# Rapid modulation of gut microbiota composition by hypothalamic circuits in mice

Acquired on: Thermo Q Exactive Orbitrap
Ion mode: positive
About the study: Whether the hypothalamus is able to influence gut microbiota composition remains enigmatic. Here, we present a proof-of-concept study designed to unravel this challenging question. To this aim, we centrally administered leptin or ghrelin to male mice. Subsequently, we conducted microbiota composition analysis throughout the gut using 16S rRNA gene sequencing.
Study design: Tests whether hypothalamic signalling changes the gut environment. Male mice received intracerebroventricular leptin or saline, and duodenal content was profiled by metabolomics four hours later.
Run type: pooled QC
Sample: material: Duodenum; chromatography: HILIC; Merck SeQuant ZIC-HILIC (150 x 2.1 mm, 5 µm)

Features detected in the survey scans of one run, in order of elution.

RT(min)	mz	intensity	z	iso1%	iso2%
9.96	414.2341	2.9e5	-	-	-
10.01	231.1450	6.1e5	-	-	-
10.01	388.2181	4.5e5	-	-	-
10.01	531.2770	4.5e5	-	-	-
10.01	105.1104	3.4e5	-	-	-
10.01	388.2533	2.4e5	-	-	-
10.01	73.0883	1.9e5	-	-	-
10.06	255.1336	1.0e6	-	-	-
10.06	156.0420	5.0e5	-	-	-
10.06	176.1393	4.9e5	-	-	-
10.06	138.0500	4.6e5	-	-	-
10.06	432.2800	2.2e5	-	-	-
10.06	81.0424	1.8e5	-	-	-
10.06	476.3060	1.5e5	-	-	-
10.11	94.0525	6.2e5	-	-	-
10.11	148.0426	6.2e5	-	-	-
10.11	362.1915	2.8e5	-	-	-
10.11	92.0021	2.3e5	-	-	-
10.11	432.2442	2.0e5	-	-	-
10.11	192.1015	1.5e5	-	-	-
10.16	317.1814	1.4e6	-	-	-
10.16	152.0704	1.1e6	-	-	-
10.16	233.1493	5.8e5	-	-	-
10.16	302.1706	3.2e5	-	-	-
10.16	83.0806	2.3e5	-	-	-
10.16	409.2435	1.8e5	-	-	-
10.16	67.0292	1.3e5	-	-	-
10.22	245.1605	1.5e6	-	-	-
10.22	114.0663	1.3e6	-	-	-
10.22	362.0853	9.8e5	-	-	-
10.22	161.0919	6.2e5	-	-	-
10.22	347.1921	3.3e5	-	-	-
10.22	402.2338	3.1e5	-	-	-
10.22	417.2334	3.0e5	-	-	-
10.22	473.2711	2.0e5	-	-	-
10.22	517.2974	1.3e5	-	-	-
10.22	154.0861	1.1e5	-	-	-
10.27	76.0757	1.6e6	-	-	-
10.27	246.1445	1.2e6	-	-	-
10.27	221.1695	7.7e5	-	-	-
10.27	114.0916	6.2e5	-	-	-
10.27	142.1226	5.3e5	-	-	-
10.27	94.0621	4.6e5	-	-	-
10.27	320.1811	4.6e5	-	-	-
10.27	117.0679	4.4e5	-	-	-
10.27	138.1158	3.5e5	-	-	-
10.27	92.1102	2.1e5	-	-	-
10.27	195.1227	2.1e5	-	-	-
10.27	117.1024	2.0e5	-	-	-
10.27	142.0861	2.0e5	-	-	-
10.27	120.0655	1.9e5	-	-	-
10.27	759.5717	1.8e5	-	-	-
10.27	125.0707	1.6e5	-	-	-
10.27	122.0712	1.6e5	-	-	-
10.27	437.2027	1.6e5	-	-	-
10.27	383.2283	1.5e5	-	-	-
10.27	112.0759	1.4e5	-	-	-
10.27	124.0587	1.4e5	-	-	-
10.27	102.0663	1.1e5	-	-	-
10.27	354.1651	1.1e5	-	-	-
10.27	111.0553	1.1e5	-	-	-
10.27	110.0592	9.1e4	-	-	-
10.27	79.0430	8.3e4	-	-	-
10.27	487.2863	8.1e4	-	-	-
10.27	97.0396	6.0e4	-	-	-
10.32	128.0705	1.6e6	-	-	-
10.32	141.0658	1.5e6	-	-	-
10.32	137.0457	9.0e5	-	-	-
10.32	79.0291	7.9e5	-	-	-
10.32	334.1392	7.2e5	-	-	-
10.32	468.3177	6.6e5	-	-	-
10.32	108.0682	6.5e5	-	-	-
10.32	247.1286	5.6e5	-	-	-
10.32	515.2817	4.9e5	-	-	-
10.32	88.1120	4.1e5	-	-	-
10.32	132.0967	4.1e5	-	-	-
10.32	243.1826	4.0e5	-	-	-
10.32	318.1656	3.7e5	-	-	-
10.32	104.0420	2.5e5	-	-	-
10.32	391.2183	2.5e5	-	-	-
10.32	387.2597	2.4e5	-	-	-
10.32	126.0550	2.3e5	-	-	-
10.32	123.0967	1.7e5	-	-	-
10.32	521.5115	1.4e5	-	-	-
10.32	460.2756	1.2e5	-	-	-
10.32	344.2273	1.2e5	-	-	-
10.32	787.6025	9.6e4	-	-	-
10.32	418.2290	8.4e4	-	-	-
10.38	79.9897	1.2e6	-	-	-
10.38	219.1338	1.1e6	-	-	-
10.38	196.0968	8.4e5	-	-	-
10.38	309.1376	6.5e5	-	-	-
10.38	373.2076	3.7e5	-	-	-
10.38	460.2221	3.3e5	-	-	-
10.38	290.1595	2.9e5	-	-	-
10.38	377.2029	2.8e5	-	-	-
10.38	428.2857	1.5e5	-	-	-
10.38	129.1022	1.4e5	-	-	-
10.38	291.1742	1.2e5	-	-	-
10.38	212.0948	1.1e5	-	-	-
10.38	488.2498	1.0e5	-	-	-
10.38	132.1096	1.0e5	-	-	-
10.38	257.1605	8.4e4	-	-	-
10.43	64.0160	1.7e6	-	-	-
10.43	106.0863	3.8e5	-	-	-
10.43	126.0341	2.2e5	-	-	-
10.43	134.0812	2.1e5	-	-	-
10.43	132.0977	2.0e5	-	-	-
10.43	145.1335	8.6e4	-	-	-
10.43	139.0503	7.9e4	-	-	-
10.48	219.0796	1.2e6	-	-	-
10.48	357.2491	9.9e5	-	-	-
10.48	105.0423	9.3e5	-	-	-
10.48	103.0390	9.0e5	-	-	-
10.48	178.0863	7.1e5	-	-	-
10.48	88.0757	6.8e5	-	-	-
10.48	616.3293	3.8e5	-	-	-
10.48	203.1387	2.9e5	-	-	-
10.48	144.0654	2.5e5	-	-	-
10.48	317.1815	2.4e5	-	-	-
10.48	357.2130	2.2e5	-	-	-
10.48	102.0911	1.8e5	-	-	-
10.48	156.1384	1.8e5	-	-	-
10.48	81.0423	1.6e5	-	-	-
10.48	136.0618	1.5e5	-	-	-
10.48	82.0526	1.3e5	-	-	-
10.48	329.1814	7.9e4	-	-	-
10.54	162.1669	1.1e6	-	-	-
10.54	84.0807	1.0e6	-	-	-
10.54	146.0811	7.7e5	-	-	-
10.54	276.1551	4.1e5	-	-	-
10.54	66.0340	3.6e5	-	-	-
10.54	375.1869	1.4e5	-	-	-
10.54	130.1086	7.5e4	-	-	-
10.59	219.1336	7.3e5	-	-	-
10.59	260.1601	4.3e5	-	-	-
10.64	303.1660	6.3e5	-	-	-
10.64	114.8926	5.4e5	-	-	-
10.64	246.1445	4.4e5	-	-	-
10.64	162.0589	4.0e5	-	-	-
10.64	341.1220	3.0e5	-	-	-
10.64	79.9778	1.3e5	-	-	-
10.64	162.1318	1.3e5	-	-	-
10.64	82.9848	1.1e5	-	-	-
10.64	223.8759	6.6e4	-	-	-
10.64	532.7018	5.6e4	-	-	-
10.70	112.8957	1.6e6	-	-	-
10.70	80.9867	9.3e5	-	-	-
10.70	80.0088	7.7e5	-	-	-
10.70	284.0293	7.6e5	-	-	-
10.70	79.9929	6.7e5	-	-	-
10.70	126.9207	5.1e5	-	-	-
10.70	122.9301	5.1e5	-	-	-
10.70	280.8182	4.3e5	-	-	-
10.70	79.9936	3.8e5	-	-	-
10.70	121.0163	3.3e5	-	-	-
10.70	282.8157	3.2e5	-	-	-
10.70	196.8571	3.0e5	-	-	-
10.70	140.9948	2.5e5	-	-	-
10.70	79.9814	2.3e5	-	-	-
10.70	198.8543	1.8e5	-	-	-
10.70	79.9980	1.7e5	-	-	-
10.70	122.9607	1.7e5	-	-	-
10.70	168.9301	1.6e5	-	-	-
10.70	162.0954	1.6e5	-	-	-
10.70	364.7792	1.6e5	-	-	-
10.70	448.7406	1.2e5	-	-	-
10.70	366.7773	1.1e5	-	-	-
10.70	116.8909	1.0e5	-	-	-
10.70	162.0866	9.9e4	-	-	-
10.70	166.9507	8.8e4	-	-	-
10.70	365.1570	8.5e4	-	-	-
10.70	82.0076	7.1e4	-	-	-
10.70	450.7377	6.5e4	-	-	-
10.75	542.7314	1.6e6	-	-	-
10.75	544.7295	7.9e5	-	-	-
10.75	626.6927	7.8e5	-	-	-
10.75	294.8430	5.5e5	-	-	-
10.75	710.6538	4.7e5	-	-	-
10.75	628.6907	4.7e5	-	-	-
10.75	175.1077	4.4e5	-	-	-
10.75	210.8820	4.0e5	-	-	-
10.75	220.9013	3.6e5	-	-	-
10.75	136.9402	3.4e5	-	-	-
10.75	712.6510	2.6e5	-	-	-
10.75	190.9119	2.6e5	-	-	-
10.75	794.6146	2.4e5	-	-	-
10.75	378.8038	2.2e5	-	-	-
10.75	796.6133	1.9e5	-	-	-
10.75	546.7275	1.9e5	-	-	-
10.75	304.8625	1.8e5	-	-	-
10.75	462.7655	1.8e5	-	-	-
10.75	878.5748	1.5e5	-	-	-
10.75	222.8996	9.5e4	-	-	-
10.75	92.0368	8.9e4	-	-	-
10.80	79.9917	1.2e6	-	-	-
10.80	274.8730	2.0e5	-	-	-
10.80	176.1281	1.4e5	-	-	-
10.80	139.9146	1.4e5	-	-	-
10.85	79.9710	6.7e5	-	-	-
